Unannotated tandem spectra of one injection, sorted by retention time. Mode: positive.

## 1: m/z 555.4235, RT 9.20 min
(91.0504 4);(99.0794 4);(108.0833 4);(133.1038 6);(144.0807 4);(148.1201 4);(164.1068 4);(275.1653 5);(283.1945 4);(286.2169 4);(291.1519 5);(292.3472 5);(301.1863 7);(327.2072 7);(372.2419 4);(383.2499 4);(467.3840 4);(524.3601 4);(552.4187 4);(552.6277 5);(553.4506 16);(555.4224 100)

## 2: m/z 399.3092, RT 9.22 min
(100.0893 5);(101.1022 5);(107.0503 4);(109.1005 4);(111.1178 4);(119.0873 5);(133.1061 5);(145.1232 5);(149.1332 5);(175.1486 4);(193.0546 4);(199.0729 7);(201.1709 7);(203.0589 5);(203.1779 4);(243.2162 4);(261.2580 4);(300.1658 5);(397.3385 7);(397.3856 7);(397.4129 4);(399.3098 100)

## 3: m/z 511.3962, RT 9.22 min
(149.1405 9);(153.0947 8);(165.0954 8);(185.1568 7);(221.1390 7);(247.2416 9);(256.1674 7);(265.1413 15);(267.1588 25);(281.1407 7);(282.1316 7);(313.2354 7);(345.1706 8);(371.2473 8);(429.3062 7);(449.4113 8);(471.3768 8);(473.3745 9);(508.5551 7);(509.3490 9);(509.4358 10);(511.3983 100)

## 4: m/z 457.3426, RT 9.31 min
(120.9656 21);(137.1340 8);(145.1063 10);(149.1332 7);(163.1100 9);(199.1121 8);(202.1307 9);(211.1495 10);(224.0993 7);(225.1093 8);(234.0950 13);(251.1088 10);(267.1585 9);(313.2845 8);(342.2919 9);(343.2231 8);(345.2098 18);(385.1593 8);(396.3830 8);(439.3144 8);(455.3296 14);(457.3455 100)

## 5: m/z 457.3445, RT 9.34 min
(112.9632 19);(120.9669 25);(135.1229 15);(169.1209 19);(221.1360 18);(233.0938 43);(245.0302 15);(259.0166 14);(275.1989 18);(298.1577 17);(330.1316 16);(354.3164 19);(364.2390 17);(396.4067 14);(411.3648 18);(415.3064 17);(437.3552 20);(455.2405 25);(455.3184 43);(455.3516 16);(455.3932 29);(457.3469 100)

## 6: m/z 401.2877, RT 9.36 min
(97.1025 5);(100.1190 5);(173.0813 6);(189.1218 3);(191.0651 5);(225.0853 4);(233.0860 4);(254.1062 4);(263.1829 4);(299.1573 6);(347.1824 4);(348.1833 5);(362.0518 6);(368.2517 5);(373.2202 7);(384.3522 6);(385.1941 6);(399.2177 4);(399.2495 4);(399.3094 63);(399.3683 5);(401.2866 100)

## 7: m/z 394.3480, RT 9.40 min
(95.0856 7);(95.1030 7);(100.0773 7);(129.0909 7);(143.1064 7);(156.0981 8);(171.1124 8);(176.1552 7);(189.1658 7);(199.0336 8);(219.1716 7);(253.1591 14);(255.1629 8);(268.1804 13);(269.1862 11);(277.2012 8);(282.2753 8);(323.2685 7);(377.3261 17);(379.3088 11);(382.3233 9);(394.3456 100)

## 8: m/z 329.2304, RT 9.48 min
(91.0581 15);(153.0924 11);(161.1004 14);(181.1268 8);(193.1183 9);(195.0349 11);(204.1200 8);(231.1722 7);(243.1793 10);(247.1513 8);(254.0941 11);(267.1622 8);(269.2035 10);(275.2058 7);(281.2910 10);(281.9016 13);(292.1946 11);(295.1874 10);(311.2193 7);(327.2491 13);(327.3810 34);(329.2298 100)

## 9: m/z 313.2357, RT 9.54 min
(109.1048 3);(125.0617 2);(128.0361 2);(153.0900 2);(171.1127 2);(177.1304 2);(200.8668 1);(201.0866 2);(212.1679 2);(239.9905 1);(247.0576 3);(247.0982 2);(259.0267 2);(269.1057 2);(271.1414 2);(309.0837 3);(310.3467 3);(310.8372 1);(313.2354 100)

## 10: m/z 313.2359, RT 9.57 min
(128.9669 3);(146.9902 1);(161.8306 2);(171.1335 2);(183.1096 2);(186.0889 2);(197.2290 1);(212.1274 2);(215.0591 2);(219.1425 2);(219.2072 3);(254.1440 1);(255.1188 1);(267.1396 2);(277.2182 1);(286.0660 3);(293.2219 2);(294.2100 3);(295.2237 2);(311.1458 1);(311.1903 2);(313.2371 100)

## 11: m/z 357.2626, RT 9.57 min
(109.0986 2);(149.0485 2);(153.0876 1);(190.8981 1);(192.0783 2);(205.0813 1);(219.0601 1);(219.1778 2);(222.1250 2);(245.0742 1);(275.1137 1);(296.1945 1);(314.0880 2);(328.7394 1);(338.3500 1);(339.3161 1);(355.2421 1);(355.2824 14);(355.3695 1);(357.2625 100)

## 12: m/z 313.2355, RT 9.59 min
(121.1004 1);(135.1208 1);(139.0850 2);(139.9844 1);(156.1105 2);(158.9626 2);(161.0625 2);(173.1339 2);(188.1501 3);(213.1158 2);(234.1926 2);(254.0961 2);(256.1039 2);(256.1930 2);(271.1575 3);(272.1012 2);(275.1662 2);(279.0846 1);(293.2114 2);(295.1960 2);(311.1425 2);(313.2360 100)

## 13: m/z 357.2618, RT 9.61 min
(97.1024 1);(127.1106 2);(146.1065 1);(193.0129 1);(212.9848 1);(219.1418 1);(222.0947 1);(227.1030 2);(245.1015 1);(252.2240 1);(282.1346 1);(292.9862 2);(293.1223 2);(324.1157 1);(338.3526 2);(339.3480 1);(341.2367 2);(353.1906 1);(355.0537 1);(355.2257 2);(355.2812 17);(357.2611 100)

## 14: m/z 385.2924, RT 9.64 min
(86.0945 7);(111.1177 7);(117.0717 5);(125.0192 7);(125.0948 7);(202.0770 4);(216.9227 7);(219.0979 5);(225.2555 6);(237.1160 6);(247.2321 5);(258.1949 4);(286.1495 6);(316.2261 6);(333.1800 6);(340.9506 4);(368.1261 4);(382.2813 7);(383.2420 7);(383.2859 7);(383.3265 30);(385.2923 100)

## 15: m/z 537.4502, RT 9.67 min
(133.0855 9);(207.0616 11);(212.9937 9);(220.9469 11);(221.1390 10);(244.1566 10);(249.1542 10);(267.1544 15);(270.3232 11);(282.2854 10);(283.1891 17);(283.2815 12);(311.2203 41);(313.2442 10);(319.8034 9);(471.7988 10);(489.8219 10);(498.1686 11);(504.4136 9);(534.4141 10);(535.3344 17);(537.4504 100)

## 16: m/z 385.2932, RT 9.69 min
(95.0816 5);(125.1303 6);(132.1056 7);(146.1018 5);(167.0820 5);(175.1117 8);(189.0426 6);(190.1211 6);(209.1838 5);(223.0915 5);(251.1266 5);(254.1348 6);(315.1452 6);(317.0114 5);(322.2218 5);(329.0127 5);(333.2090 5);(367.2416 5);(369.2445 5);(383.2025 5);(383.3166 11);(385.2917 100)

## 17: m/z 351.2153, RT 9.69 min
(86.1000 10);(133.0842 9);(179.1014 10);(185.1919 10);(195.1229 39);(216.9198 9);(229.2263 11);(241.0753 8);(252.1295 8);(256.0336 10);(265.1444 8);(267.1552 9);(281.1472 11);(291.2637 13);(306.1959 8);(331.1907 9);(333.2125 10);(333.2889 8);(334.3095 9);(335.2767 44);(349.1988 48);(351.2151 100)

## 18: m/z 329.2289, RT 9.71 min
(113.0940 6);(125.0978 6);(158.9671 7);(163.1121 5);(164.0784 8);(186.2183 5);(209.1201 6);(212.1410 6);(263.1212 6);(268.1467 5);(285.0972 6);(286.2834 6);(288.1297 8);(289.1415 7);(289.1680 6);(294.2326 7);(310.2054 5);(311.2249 6);(321.1870 8);(327.2114 5);(327.3789 10);(329.2281 100)

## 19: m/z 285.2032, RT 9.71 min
(110.0742 15);(111.1133 14);(123.1145 15);(155.0264 17);(155.1056 11);(158.9997 14);(162.0930 16);(171.1076 19);(210.8804 16);(211.0825 15);(217.0817 7);(226.1061 9);(227.1327 17);(227.1866 4);(228.8918 15);(233.9089 16);(239.1156 12);(242.1285 10);(266.1418 10);(283.1436 14);(285.2018 100)

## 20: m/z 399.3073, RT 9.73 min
(97.0592 3);(101.0579 3);(101.0939 2);(109.1043 3);(159.1124 3);(199.0689 3);(205.0831 3);(229.1564 2);(234.1551 3);(254.1018 4);(259.1183 2);(261.2651 3);(264.1120 2);(332.1512 2);(334.7231 2);(357.1405 2);(363.2626 2);(397.1738 2);(397.2898 4);(397.3398 6);(397.4354 2);(399.3074 100)

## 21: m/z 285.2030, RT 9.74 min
(82.9434 14);(121.1021 6);(125.0366 13);(127.0274 6);(127.1104 4);(144.9813 11);(179.1408 14);(199.0946 13);(216.9192 8);(217.0715 10);(218.0802 8);(219.1002 10);(251.2079 11);(267.1253 7);(268.0456 10);(269.1404 4);(283.1501 11);(283.1902 12);(285.2020 100)

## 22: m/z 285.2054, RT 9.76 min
(95.0855 18);(111.0800 22);(118.9658 15);(119.0873 8);(143.9543 20);(154.0876 35);(163.0897 26);(189.1302 15);(191.1148 20);(217.0889 22);(228.1141 21);(238.8765 19);(243.8833 18);(245.1423 20);(260.9721 30);(262.8962 26);(266.1036 18);(269.1086 14);(283.2012 19);(285.2029 100)

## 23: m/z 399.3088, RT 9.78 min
(93.0686 5);(110.0953 4);(134.9982 3);(175.1013 4);(177.1713 3);(199.0701 3);(203.0674 3);(205.0781 4);(254.1098 4);(255.0994 4);(261.2581 4);(271.1508 6);(299.1679 3);(309.1986 3);(328.9912 3);(342.1669 3);(357.1476 3);(365.4078 3);(375.1974 3);(397.2419 3);(397.2896 5);(399.3073 100)

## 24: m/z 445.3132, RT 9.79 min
(90.9765 8);(161.1431 12);(191.0681 9);(211.0629 9);(226.9476 7);(227.1333 9);(244.0851 8);(254.1054 10);(279.1210 12);(291.0909 10);(299.1679 8);(309.2091 8);(329.1680 7);(386.3504 7);(402.3864 8);(403.2286 9);(408.2821 9);(413.3027 7);(443.1996 8);(443.2662 7);(443.3346 68);(445.3130 100)

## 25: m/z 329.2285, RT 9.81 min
(91.0503 11);(105.0683 12);(172.0106 9);(189.0835 9);(193.0654 12);(203.0587 8);(209.1176 11);(218.1658 10);(231.1415 12);(240.2702 9);(272.1236 11);(277.1744 10);(286.1325 7);(287.1557 8);(293.1768 11);(295.1955 8);(312.1663 8);(313.1787 8);(327.1724 8);(327.2267 9);(327.2541 7);(329.2303 100)

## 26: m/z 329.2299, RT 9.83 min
(121.0370 10);(186.9195 5);(187.2349 5);(187.8993 3);(199.0758 5);(215.0093 6);(225.1334 4);(232.1343 9);(233.1532 8);(244.0822 5);(249.1806 5);(263.1317 10);(267.1588 8);(289.1947 7);(290.1590 7);(294.1279 12);(316.2264 8);(327.2137 8);(327.2511 8);(327.3854 7);(329.2312 100)

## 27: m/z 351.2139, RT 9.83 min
(134.0598 11);(134.0920 12);(139.1154 13);(151.0966 14);(170.9981 10);(177.1091 13);(194.0892 16);(195.1237 14);(209.1151 10);(217.0753 10);(217.1045 9);(226.9537 12);(271.1313 11);(283.1556 18);(321.3306 11);(332.2412 9);(335.2805 21);(336.2903 15);(347.0312 11);(349.1603 17);(349.1983 100);(351.2136 99)

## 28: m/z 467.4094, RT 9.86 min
(147.0070 7);(149.1310 7);(169.0152 9);(169.0824 6);(172.0449 8);(172.0944 6);(212.0926 7);(226.9598 6);(233.0805 7);(267.1605 13);(267.2207 9);(270.3156 8);(277.1717 10);(327.2522 7);(329.2440 11);(356.0217 9);(367.2079 6);(377.6780 7);(387.2109 7);(422.3898 7);(465.3951 8);(467.4073 100)

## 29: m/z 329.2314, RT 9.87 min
(93.0725 22);(117.9835 9);(125.0582 13);(147.1058 18);(158.9652 7);(162.9071 26);(163.0010 10);(179.1070 7);(193.1183 11);(211.1729 18);(223.1245 16);(224.0043 19);(247.1200 20);(252.1551 11);(283.1781 18);(292.2863 12);(299.1201 18);(311.2234 11);(312.2126 11);(327.2522 13);(327.3857 26);(329.2314 100)

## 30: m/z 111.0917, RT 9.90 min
(110.0732 43);(111.0715 14);(111.0927 100);(111.1159 10)

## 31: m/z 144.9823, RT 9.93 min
(83.0630 5);(84.0800 5);(94.9845 4);(102.0657 2);(103.9546 29);(113.0250 3);(121.9663 96);(122.9674 8);(123.9646 8);(131.9617 38);(132.9584 3);(133.9597 6);(135.9836 3);(144.9813 100)

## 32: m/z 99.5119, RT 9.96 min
(77.9968 21);(79.9953 23);(82.9416 22);(87.0042 22);(88.0037 53);(90.0060 19);(91.0084 34);(96.9534 18);(97.0088 100);(97.1356 12);(97.9603 13);(98.0086 29)

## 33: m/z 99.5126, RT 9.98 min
(77.9975 10);(78.9964 33);(79.0182 6);(79.9968 11);(82.9965 10);(87.0033 68);(88.0038 100);(88.0234 16);(89.0032 16);(91.0088 8);(92.0088 7);(92.9495 6);(93.0031 9);(96.0094 38);(97.0095 88);(97.0297 15);(98.0065 14)

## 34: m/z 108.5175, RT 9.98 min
(77.9987 11);(79.0203 10);(81.9974 10);(84.0043 8);(86.0055 17);(86.9487 8);(87.0037 43);(89.0066 13);(89.9627 6);(90.9446 6);(93.0127 5);(95.0094 8);(96.0109 15);(98.0140 100);(100.0811 4);(104.0334 11)

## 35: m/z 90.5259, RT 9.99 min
(77.9973 20);(78.9994 41);(79.0174 67);(79.9953 9);(82.9996 15);(87.0042 78);(88.0041 52);(88.0233 100);(89.0023 12)

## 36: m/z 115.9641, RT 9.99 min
(76.9330 10);(85.9431 10);(89.9514 3);(92.0012 14);(93.0051 19);(94.0105 13);(98.8972 12);(101.9553 4);(103.0180 13);(103.8997 8);(104.0111 18);(113.9413 12);(113.9668 8);(115.9639 100)

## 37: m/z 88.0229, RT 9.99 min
(74.9373 11);(77.0011 17);(77.9960 39);(78.9991 20);(79.9953 19);(86.0074 100);(88.0232 18)

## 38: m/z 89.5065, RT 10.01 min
(74.9390 2);(77.9978 21);(78.9973 5);(79.0179 6);(82.9957 3);(86.0063 5);(86.9839 2);(87.0042 100);(88.0022 6)

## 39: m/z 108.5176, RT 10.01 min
(74.9648 9);(77.0001 8);(77.9979 17);(81.9362 8);(82.9960 8);(85.9486 12);(86.0053 55);(86.9728 7);(87.0047 100);(89.0076 10);(90.9459 8);(93.0127 9);(95.0105 28);(96.0091 88);(97.0318 11);(97.1102 8);(97.9524 11);(98.0138 60);(99.0112 16);(99.9756 10);(100.1208 7);(105.0131 9)

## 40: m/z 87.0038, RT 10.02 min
(77.8933 19);(77.9996 100);(85.0057 29);(87.0032 96)

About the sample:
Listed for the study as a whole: Homo sapiens, environmental samples
MS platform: maXis
Preparation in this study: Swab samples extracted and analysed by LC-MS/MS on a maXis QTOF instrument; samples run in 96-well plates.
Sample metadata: material: house floor surface
Dataset: Amazon skin and environmental samples
